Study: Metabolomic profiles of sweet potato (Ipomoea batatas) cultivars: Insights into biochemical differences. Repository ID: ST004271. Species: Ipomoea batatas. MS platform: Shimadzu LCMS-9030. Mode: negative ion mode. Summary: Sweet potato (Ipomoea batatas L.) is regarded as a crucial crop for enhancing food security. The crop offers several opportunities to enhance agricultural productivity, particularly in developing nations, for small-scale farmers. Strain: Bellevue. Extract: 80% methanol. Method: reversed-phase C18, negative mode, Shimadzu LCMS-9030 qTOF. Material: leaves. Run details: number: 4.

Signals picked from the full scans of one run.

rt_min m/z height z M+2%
4.37 535.2197 2.8e3 - -
4.37 490.2815 2.3e3 - -
4.37 565.2375 9.2e2 - -
4.37 313.9410 3.0e3 - -
4.37 621.1285 8.3e2 - -
4.38 447.2239 1.4e3 - -
4.38 409.5883 1.4e3 - -
4.38 368.1572 1.3e3 - -
4.38 409.3834 1.3e3 3 -
4.38 434.2172 9.3e2 - -
4.38 409.9127 8.9e2 - -
4.38 395.1389 3.4e3 - -
4.38 715.2998 1.2e3 - -
4.38 711.2678 1.2e3 - -
4.38 329.0215 1.1e3 - -
4.38 535.3144 9.0e2 - -
4.39 494.2331 2.6e3 - -
4.39 620.2812 1.4e3 - -
4.39 485.1997 1.1e3 - -
4.39 515.2571 9.9e2 - -
4.39 536.2231 9.6e2 - -
4.39 711.3596 8.6e2 - -
4.39 575.2602 2.2e3 - -
4.39 885.2975 1.0e3 - -
4.39 466.9828 9.7e2 - -
4.39 447.1300 9.3e2 - -
4.39 621.2055 8.6e2 - -
4.39 505.2296 8.4e2 - -
4.39 498.9938 1.7e3 - -
4.39 595.2404 9.1e2 - -
4.40 483.2008 2.7e3 - -
4.40 759.2900 2.2e3 1 -
4.40 495.2378 1.5e3 - -
4.40 409.6558 8.8e2 - -
4.40 574.2569 2.4e3 - -
4.40 477.1804 2.2e3 - -
4.40 499.2197 8.8e2 - -
4.40 453.2199 2.4e3 - -
4.40 409.2951 1.2e3 - -
4.40 666.4082 1.0e3 - -
4.40 617.2599 1.0e3 - -
4.41 939.6449 2.9e3 1 55
4.41 455.2280 1.6e3 - -
4.41 661.2532 1.4e3 - -
4.41 469.2280 1.4e3 - -
4.41 409.6761 9.8e2 - -
4.41 611.3300 8.6e2 - -
4.41 594.2370 1.8e3 - -
4.41 415.1633 1.1e3 - -
4.41 459.2245 1.0e3 - -
4.41 535.2580 8.1e2 - -
4.42 619.2782 2.9e3 - -
4.42 451.2113 2.5e3 1 -
4.42 337.1332 2.2e3 1 -
4.42 481.1392 1.3e3 - -
4.42 715.2963 1.0e3 - -
4.42 687.2643 2.5e3 1 -
4.42 663.3038 1.8e3 1 -
4.42 668.2928 1.1e3 - -
4.42 689.2794 1.0e3 - -
4.42 541.2663 9.5e2 - -
4.42 597.2652 8.8e2 - -
4.43 414.1599 2.8e3 - -
4.43 757.2730 1.1e3 - -
4.43 713.2839 8.6e2 - -
4.43 677.2828 8.6e2 - -
4.43 623.2981 1.5e3 - -
4.43 561.2732 1.4e3 - -
4.43 437.1567 9.3e2 - -
4.43 371.1386 1.8e3 - -
4.43 569.2573 1.3e3 - -
4.43 601.2666 8.6e2 - -
4.44 409.1296 1.3e3 - -
4.44 699.3520 1.1e3 - -
4.44 626.1460 9.7e2 - -
4.44 567.2586 2.6e3 1 -
4.44 401.0886 1.5e3 - -
4.44 659.2393 9.1e2 - -
4.45 713.4755 3.1e3 1 46
4.45 407.1386 2.5e3 - -
4.45 561.2792 1.6e3 - -
4.45 550.2384 1.3e3 - -
4.45 328.9981 8.2e2 - -
4.45 487.3801 3.0e3 - -
4.45 537.1993 1.3e3 1 -
4.45 665.4284 1.2e3 - -
4.45 515.2865 9.7e2 - -
4.46 293.1066 1.1e3 - -
4.46 482.1970 8.6e2 - -
4.46 354.0913 8.1e2 - -
4.47 625.1424 2.4e3 - -
4.47 581.2869 1.7e3 - -
4.47 524.2804 1.4e3 - -
4.47 490.2661 1.2e3 - -
4.47 557.1713 1.1e3 - -
4.47 699.3589 1.1e3 - -
4.47 547.1844 1.1e3 - -
4.47 917.2558 8.8e2 - -
4.47 583.2168 2.1e3 - -
4.48 357.0621 1.5e3 - -
4.48 621.2155 1.3e3 - -
4.48 225.1496 9.4e2 - -
4.48 415.2708 8.6e2 - -
4.48 459.2606 1.4e3 - -
4.48 609.1481 9.8e2 - -
4.48 441.2505 2.3e3 1 -
4.48 615.2568 1.5e3 - -
4.48 554.2307 1.4e3 - -
4.48 581.2287 1.2e3 - -
4.48 607.2985 8.8e2 - -
4.49 493.2181 2.2e3 - -
4.49 383.1391 1.9e3 - -
4.49 561.2742 1.5e3 - -
4.49 578.2732 1.4e3 - -
4.49 697.3442 1.3e3 1 -
4.49 533.2969 9.1e2 - -
4.49 971.4868 1.7e3 1 -
4.49 671.2729 1.1e3 - -
4.49 736.2616 1.1e3 1 -
4.49 993.4698 9.4e2 1 -
4.49 463.0890 1.7e3 - -
4.49 543.1987 9.6e2 - -
4.50 509.2385 1.4e3 - -
4.50 666.3237 8.8e2 - -
4.50 887.4261 1.6e3 1 -
4.50 515.2497 1.1e3 - -
4.50 357.1922 9.7e2 - -
4.50 499.1604 9.0e2 - -
4.50 419.2289 9.6e2 - -
4.51 427.2345 1.9e3 - -
4.51 491.2863 1.1e3 - -
4.51 443.2294 2.7e3 1 -
4.51 486.2441 1.5e3 - -
4.51 565.1978 1.0e3 - -
4.51 909.4119 9.7e2 - -
4.51 362.1923 9.6e2 - -
4.51 405.2022 8.4e2 - -
4.51 641.2288 2.1e3 1 -
4.51 665.3198 1.8e3 - -
4.51 593.2249 1.3e3 - -
4.51 424.1694 1.1e3 - -
4.51 362.1906 9.4e2 - -
4.51 600.2967 9.1e2 - -
4.52 343.0020 1.8e3 - -
4.52 449.2761 1.5e3 1 -
4.52 535.2736 9.2e2 - -
4.52 424.1399 9.8e2 - -
4.53 425.1810 1.3e3 - -
4.53 469.1704 1.1e3 - -
4.53 601.2702 8.2e2 - -
4.53 404.2014 3.0e3 - -
4.53 209.0948 1.5e3 - -
4.53 424.4154 1.2e3 - -
4.53 423.9180 1.1e3 - -
4.53 423.3131 1.0e3 2 -
4.53 847.2127 8.5e2 - -
4.54 426.0422 3.4e3 - -
4.54 480.9985 1.4e3 - -
4.54 931.2696 1.3e3 - -
4.54 313.0355 1.0e3 - -
4.54 525.1982 8.5e2 - -
4.54 328.0595 1.5e3 - -
4.54 493.2212 1.1e3 - -
4.54 423.2847 1.1e3 - -
4.54 423.6775 8.3e2 - -
4.54 855.0540 1.5e3 - -
4.54 713.3619 1.2e3 1 -
4.54 425.2151 1.0e3 - -
4.55 343.0829 3.4e3 1 -
4.55 423.5372 2.8e3 1 -
4.55 295.1223 2.7e3 - -
4.55 939.1681 2.0e3 - -
4.55 446.0250 1.4e3 - -
4.55 423.2581 2.3e3 - -
4.55 227.1289 1.8e3 - -
4.55 577.2682 1.7e3 - -
4.55 423.5845 8.2e2 - -
4.55 870.0728 3.1e3 1 -
4.56 423.4814 1.6e3 - -
4.56 328.2218 1.9e3 - -
4.56 940.1730 1.1e3 - -
4.56 395.2055 1.1e3 - -
4.57 424.2924 8.3e2 - -
4.57 193.0874 1.5e3 - -
4.57 424.2659 8.7e2 - -
4.58 513.0098 2.1e3 - -
4.58 423.2706 1.5e3 - -
4.58 589.3242 1.4e3 - -
4.58 342.9658 1.3e3 - -
4.58 587.3086 8.3e2 - -
4.58 423.3864 9.2e2 - -
4.58 508.0164 9.0e2 - -
4.58 423.6113 8.6e2 - -
4.58 424.3942 8.2e2 - -
4.58 661.2511 1.2e3 - -
4.59 424.1645 2.3e3 - -
4.59 621.2144 9.0e2 - -
4.59 423.7936 8.2e2 - -
4.59 577.2724 1.7e3 - -
4.59 424.5149 8.3e2 - -
4.60 635.3660 1.2e3 - -
4.60 241.0494 1.0e3 - -
4.60 315.1276 1.6e3 - -
4.60 598.2811 1.1e3 - -
4.60 423.5776 1.0e3 - -
4.60 423.2096 8.7e2 - -
4.61 581.2682 1.2e3 - -
4.62 705.2417 1.6e3 - -
4.62 677.2485 1.7e3 - -
4.62 487.3949 1.0e3 - -
4.63 423.1643 2.6e3 - -
4.63 517.3029 8.8e2 - -
4.63 435.2164 2.5e3 1 49
4.63 645.1748 1.4e3 - -
4.63 577.2666 1.4e3 - -
4.63 349.1244 9.9e2 - -
4.63 537.2828 9.5e2 - -
4.64 195.1390 1.2e3 - -
4.64 665.1530 1.2e3 - -
4.64 183.1390 1.0e3 - -
4.64 772.2612 9.2e2 - -
4.64 721.2659 2.2e3 1 -
4.64 577.2743 1.4e3 - -
4.64 465.1910 1.3e3 - -
4.64 900.3390 1.2e3 1 -
4.64 678.2450 1.0e3 - -
4.64 719.2593 2.7e3 - -
4.64 770.2598 2.2e3 - -
4.65 888.4175 3.2e3 1 35
4.65 281.1374 3.1e3 1 -
4.65 431.2286 8.4e2 - -
4.65 887.4118 1.4e3 - -
4.65 673.2538 9.8e2 - -
4.65 650.2803 9.2e2 - -
4.65 644.1752 3.0e3 - -
4.65 710.2374 2.0e3 1 60
4.65 771.2622 1.7e3 - -
4.66 753.3567 9.0e2 - -
4.66 531.3185 1.4e3 - -
4.66 394.1438 1.1e3 - -
4.67 416.0149 9.4e2 - -
4.67 839.0604 1.3e3 1 -
4.67 450.9884 1.3e3 - -
4.67 737.2464 9.9e2 - -
4.67 693.3508 1.9e3 - -
4.67 462.0199 1.2e3 - -
4.68 313.0723 2.6e3 - -
4.68 452.9854 8.2e2 - -
4.68 809.0483 1.9e3 1 -
4.68 671.2688 1.3e3 - -
4.68 313.0063 3.1e3 - -
4.69 354.0893 8.9e2 - -
4.69 625.2626 8.4e2 - -
4.69 478.0077 8.2e2 - -
4.70 581.2704 1.1e3 - -
4.70 757.3879 1.1e3 - -
4.70 694.3535 9.0e2 - -
4.70 314.0756 8.6e2 - -
4.71 909.1588 8.8e2 - -
4.71 482.9989 1.9e3 - -
4.71 769.3533 1.0e3 - -
4.72 957.2520 1.6e3 1 -
4.72 559.2566 1.6e3 - -
4.72 601.2676 1.6e3 - -
4.72 393.2422 9.0e2 - -
4.72 298.0481 8.5e2 - -
4.73 587.2114 1.1e3 - -
4.74 329.2335 1.6e3 - -
4.74 585.1969 1.6e3 - -
4.74 728.2328 1.3e3 - -
4.74 557.1716 2.4e3 1 -
4.75 647.4230 1.6e3 - -
4.76 727.2289 2.7e3 - -
4.76 669.2545 2.2e3 - -
4.76 647.4446 1.0e3 - -
4.76 480.2092 2.8e3 - -
4.76 589.3241 1.7e3 - -
4.76 543.3191 1.3e3 - -
4.76 393.1313 9.7e2 - -
4.76 225.1492 8.2e2 - -
4.76 312.9925 1.2e3 - -
4.76 208.1425 1.0e3 - -
4.77 481.2071 1.3e3 - -
4.78 537.2842 1.9e3 1 34
4.78 501.1882 9.3e2 - -
4.78 731.3280 1.7e3 - -
4.78 733.3286 8.6e2 - -
4.78 547.3131 8.6e2 - -
4.79 579.2602 1.2e3 - -
4.79 670.2586 1.2e3 - -
4.79 575.2149 9.9e2 - -
4.79 661.2474 8.4e2 - -
4.79 567.2584 8.2e2 - -
4.79 741.3568 1.4e3 - -
4.79 647.4109 1.1e3 - -
4.80 501.3078 1.0e3 - -
4.80 775.3554 1.3e3 1 48
4.80 785.3841 1.2e3 - -
4.80 577.2850 8.3e2 - -
4.80 571.4002 9.1e2 - -
4.81 641.2293 1.0e3 - -
4.81 447.2593 9.0e2 - -
4.81 489.2706 1.6e3 1 -
4.82 609.2596 8.4e2 - -
4.82 539.2139 8.3e2 - -
4.83 733.3672 1.1e3 - -
4.83 689.3761 8.4e2 - -
4.84 537.1028 2.3e3 - -
4.85 522.2484 1.4e3 - -
4.85 598.2802 1.1e3 - -
4.85 871.4211 1.3e3 - -
4.85 579.2605 1.0e3 - -
4.85 581.2722 1.9e3 - -
4.85 239.1288 1.6e3 - -
4.86 538.1056 9.1e2 - -
4.86 287.2230 1.3e3 - -
4.86 195.1389 8.4e2 - -
4.87 591.3032 1.8e3 - -
4.87 538.2359 2.1e3 2 -
4.88 395.0119 1.5e3 - -
4.88 516.2229 1.2e3 2 -
4.88 221.1545 1.0e3 - -
4.88 361.1638 3.1e3 - -
4.88 552.2334 8.3e2 - -
4.88 589.2879 1.4e3 - -
4.89 351.1351 8.8e2 - -
4.89 236.1057 2.4e3 - -
4.89 545.2981 8.8e2 - -
4.89 321.1380 2.5e3 - -
4.89 223.1105 1.6e3 - -
4.89 395.0100 1.2e3 - -
4.92 663.2674 9.7e2 - -
4.93 413.1955 1.3e3 - -
4.93 459.2037 9.3e2 - -
4.93 309.1712 9.0e2 - -
4.95 505.2654 8.9e2 - -
4.96 453.2274 9.6e2 - -
4.97 311.1866 1.7e3 - -
4.97 971.4880 1.8e3 1 -
4.97 993.4709 1.3e3 1 -
4.97 488.4117 9.6e2 - -
4.97 585.1666 8.8e2 - -
4.98 194.0824 1.1e3 - -
4.98 621.2160 1.8e3 1 -
4.98 441.2508 1.3e3 - -
4.98 567.2216 8.7e2 - -
4.99 509.2382 2.0e3 - -
5.00 583.2168 2.4e3 - -
5.00 543.1988 1.1e3 - -
5.00 463.2554 1.2e3 - -
5.00 490.2640 8.9e2 - -
5.00 565.2716 8.6e2 - -
5.01 649.2866 1.1e3 - -
5.02 727.2387 8.2e2 - -
5.05 435.2162 3.1e3 - -
5.06 437.2143 1.3e3 - -
5.06 341.2338 1.0e3 - -
5.10 573.3291 1.4e3 1 -
5.11 436.2197 8.8e2 - -
5.12 648.2757 3.0e3 - -
5.13 603.2825 3.1e3 1 13
5.13 649.2800 9.7e2 - -
5.14 595.3339 1.0e3 - -
5.15 449.1746 1.3e3 - -
5.15 459.2027 1.1e3 - -
5.15 727.3331 9.1e2 - -
5.16 669.2554 1.0e3 - -
5.17 251.1655 2.3e3 - -
5.17 737.3620 2.0e3 1 -
5.17 691.3563 1.3e3 - -
5.19 522.2805 1.4e3 - -
5.22 477.2244 8.4e2 - -
5.22 593.1319 2.4e3 - -
5.23 594.1344 1.0e3 - -
5.24 523.2913 1.5e3 - -
5.26 493.3648 2.0e3 - -
5.26 565.2787 1.3e3 - -
5.26 697.3668 8.8e2 - -
5.27 562.2746 9.2e2 - -
5.28 305.1759 1.2e3 - -
5.28 653.4426 1.2e3 1 -
5.29 661.2850 8.2e2 - -
5.29 561.2725 2.5e3 - -
5.29 549.1053 2.4e3 1 -
5.29 629.1969 1.0e3 - -
5.30 749.4178 1.0e3 - -
5.33 493.3782 1.1e3 - -
5.33 573.3294 1.2e3 - -
5.33 253.1030 9.1e2 - -
5.34 493.3647 8.7e2 - -
5.37 593.2650 2.8e3 - -
5.38 493.3530 1.3e3 - -
5.38 471.2612 8.1e2 - -
5.38 431.1845 1.2e3 - -
5.38 594.2683 1.0e3 - -
5.39 529.3024 1.1e3 - -
5.40 354.2264 1.1e3 - -
5.41 575.3085 3.1e3 1 -
5.42 310.2107 1.6e3 - -
5.42 377.1954 1.5e3 - -
